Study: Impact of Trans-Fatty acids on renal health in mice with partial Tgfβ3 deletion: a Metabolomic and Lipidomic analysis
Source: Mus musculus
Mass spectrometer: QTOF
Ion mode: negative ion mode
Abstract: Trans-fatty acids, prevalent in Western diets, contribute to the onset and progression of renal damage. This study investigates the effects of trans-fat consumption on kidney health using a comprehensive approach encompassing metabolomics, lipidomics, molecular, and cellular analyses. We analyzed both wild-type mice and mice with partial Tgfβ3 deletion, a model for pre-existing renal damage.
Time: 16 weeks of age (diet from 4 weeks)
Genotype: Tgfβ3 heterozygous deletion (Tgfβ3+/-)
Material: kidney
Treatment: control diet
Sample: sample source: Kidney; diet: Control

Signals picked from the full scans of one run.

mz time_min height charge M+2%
158.847 0.75 4.0e4 - -
166.833 0.75 2.4e4 - -
218.104 0.75 2.1e4 1 -
193.815 0.75 2.1e4 - -
161.842 0.75 1.8e4 - -
163.839 0.75 1.5e4 - -
198.808 0.75 1.1e4 - -
196.811 0.75 8.7e3 - -
200.805 0.75 4.7e3 - -
165.837 0.75 4.7e3 - -
383.111 0.75 4.7e3 1 -
485.086 0.75 4.4e3 - -
203.799 0.75 4.0e3 - -
507.068 0.75 3.8e3 - -
360.072 0.77 6.0e4 1 3
381.111 0.77 4.8e4 - -
337.045 0.77 4.1e4 1 3
292.072 0.77 2.1e4 1 32
242.081 0.78 2.5e5 1 1
125.873 0.78 1.7e5 1 62
185.875 0.78 2.0e4 1 56
152.996 0.78 2.0e4 - -
168.043 0.78 1.8e4 - -
129.867 0.78 1.7e4 - -
141.868 0.78 1.2e4 - -
123.878 0.78 9.6e3 - -
179.841 0.78 8.1e3 - -
143.865 0.78 6.7e3 - -
177.845 0.78 6.3e3 - -
171.006 0.78 4.9e3 - -
149.898 0.78 4.2e3 - -
332.019 0.78 3.8e3 - -
185.022 0.80 8.8e4 1 -
346.128 0.80 1.4e4 1 -
442.125 0.80 1.2e4 1 -
273.910 0.80 8.7e3 - -
200.881 0.80 8.2e3 - -
245.043 0.80 8.1e3 1 -
241.012 0.80 6.7e3 - -
309.887 0.80 6.3e3 - -
512.269 0.80 6.0e3 1 -
157.845 0.80 4.6e3 - -
219.845 0.80 4.5e3 - -
159.843 0.80 4.1e3 - -
235.858 0.80 4.1e3 - -
311.884 0.80 3.8e3 - -
273.038 0.82 2.0e5 1 2
110.985 0.82 4.9e4 - -
955.972 0.82 1.9e4 1 31
78.959 0.82 1.3e4 - -
187.042 0.82 9.1e3 - -
530.141 0.82 7.2e3 1 -
121.029 0.82 6.4e3 - -
115.021 0.82 5.5e3 - -
187.098 0.82 4.9e3 - -
744.953 0.82 4.8e3 - -
178.921 0.82 4.7e3 - -
89.025 0.83 2.1e4 - -
794.949 0.83 8.0e3 - -
730.954 0.83 5.5e3 1 -
498.289 0.83 4.9e3 1 -
680.957 0.83 4.6e3 1 -
412.168 0.83 4.5e3 - -
302.101 0.85 4.2e4 1 3
130.992 0.85 6.6e3 - -
376.191 0.85 4.9e3 1 -
230.986 0.87 1.5e4 1 -
213.056 0.87 9.1e3 - -
514.285 0.88 6.2e4 1 8
180.988 0.88 6.5e3 - -
329.233 0.88 6.2e3 1 -
93.035 0.88 4.8e3 - -
409.108 0.88 4.3e3 1 -
317.083 0.88 3.8e3 1 -
280.983 0.90 1.2e4 1 -
463.292 0.90 3.7e3 1 -
126.996 0.92 6.0e4 1 31
262.971 0.92 4.2e3 - -
180.974 1.00 1.2e4 - -
431.265 1.00 7.9e3 1 11
92.994 1.00 5.9e3 - -
134.988 1.02 5.5e3 - -
429.249 1.02 3.8e3 1 -
136.984 1.03 1.3e4 1 -
343.249 1.03 7.3e3 1 -
347.093 1.05 3.7e3 - -
498.289 1.08 1.2e4 1 7
255.011 1.15 7.2e3 - -
309.207 1.17 1.5e4 1 -
407.281 1.17 1.1e4 1 -
289.087 1.18 8.0e3 1 -
311.223 1.20 3.1e4 1 -
226.998 1.27 3.8e3 - -
329.030 1.28 8.9e3 - -
373.954 1.28 5.9e3 - -
335.223 1.32 4.6e3 1 -
458.003 1.33 6.9e3 - -
315.254 1.33 5.3e3 1 -
355.029 1.35 8.0e3 - -
294.994 1.35 4.1e3 - -
269.212 1.38 5.1e3 1 -
417.229 1.38 4.1e3 1 -
383.983 1.40 2.0e4 - -
265.148 1.43 1.1e5 1 4
96.960 1.45 2.7e4 - -
295.228 1.45 4.7e3 - -
297.154 1.53 2.7e4 1 6
293.212 1.58 1.1e4 1 -
309.175 1.62 4.8e4 1 -
271.228 1.62 4.6e3 1 -
295.228 1.65 3.1e4 1 -
265.157 1.65 3.0e4 1 2
279.164 1.67 4.4e3 1 -
666.060 1.68 2.6e4 1 14
353.201 1.72 2.8e4 1 7
319.228 1.75 6.1e3 1 -
397.227 1.77 1.5e4 1 7
441.253 1.78 7.5e3 1 -
311.169 1.80 1.2e5 1 5
183.012 1.80 4.2e3 - -
485.279 1.80 3.8e3 1 -
297.244 1.88 1.8e4 1 4
293.180 1.98 5.1e4 1 5
450.263 2.07 6.4e3 1 -
507.273 2.12 4.4e3 1 -
325.185 2.13 1.4e5 1 5
303.233 2.20 5.9e3 - -
299.259 2.20 4.8e3 1 -
588.331 2.25 2.0e4 1 -
337.206 2.27 1.8e4 1 -
524.279 2.32 1.0e5 1 5
592.266 2.32 4.5e3 1 -
327.233 2.32 3.9e3 1 -
476.279 2.35 1.3e4 1 7
500.280 2.37 8.9e4 1 5
568.266 2.37 4.4e3 1 -
612.331 2.40 1.4e4 1 -
452.279 2.41 1.1e4 - -
381.232 2.41 1.0e4 1 9
564.331 2.46 2.2e4 1 9
504.310 2.46 3.8e3 1 -
425.258 2.50 5.5e3 1 -
339.201 2.56 7.7e4 1 6
483.273 2.56 1.2e4 1 6
590.345 2.56 4.2e3 1 -
568.326 2.58 4.4e3 1 -
582.341 2.61 8.0e3 1 7
526.294 2.61 3.9e3 1 -
452.279 2.63 7.7e4 1 4
736.138 2.63 1.6e4 1 18
656.378 2.63 1.4e4 1 11
520.266 2.63 4.4e3 1 -
255.233 2.65 7.0e3 1 -
624.352 2.65 5.5e3 1 26
638.367 2.66 6.1e3 1 -
670.394 2.68 8.7e3 1 12
478.294 2.73 1.2e4 1 -
540.332 2.75 1.6e5 1 5
480.310 2.75 2.7e4 1 5
608.320 2.75 6.3e3 1 -
592.300 2.75 4.1e3 1 19
321.211 2.83 7.2e3 1 -
526.294 2.83 5.5e3 - -
488.164 2.88 4.5e3 1 42
498.192 2.90 1.2e4 1 6
594.341 2.90 6.8e3 1 -
608.356 2.93 9.7e3 1 11
478.295 2.96 8.0e4 1 -
281.249 2.96 4.7e3 1 -
546.282 2.96 3.9e3 1 -
664.383 2.96 3.8e3 1 -
685.402 3.03 6.5e3 1 -
666.394 3.03 5.3e3 1 -
552.330 3.06 4.0e3 1 -
496.268 3.10 7.4e3 - -
566.347 3.13 2.3e4 1 7
436.284 3.21 2.3e4 1 -
474.192 3.23 6.1e3 - -
642.399 3.25 1.5e4 1 9
610.372 3.25 5.0e3 1 10
389.193 3.40 7.3e3 1 -
729.383 3.40 6.6e3 1 11
253.217 3.41 6.5e3 1 -
578.346 3.41 5.1e3 1 -
599.320 3.48 9.8e3 1 10
480.310 3.50 1.5e4 1 5
526.352 3.51 1.3e4 1 6
462.300 3.58 1.9e4 1 -
652.383 3.60 5.6e3 1 -
568.362 3.61 7.1e3 - -
500.208 3.66 3.3e4 1 6
490.179 3.66 1.4e4 1 38
471.255 3.66 1.1e4 1 -
445.255 3.66 7.1e3 1 -
480.151 3.66 4.2e3 - -
594.342 3.68 4.6e3 1 -
596.357 3.73 5.9e3 1 -
610.373 3.80 2.3e4 1 8
327.233 3.81 2.8e4 1 4
578.346 3.81 4.5e3 1 -
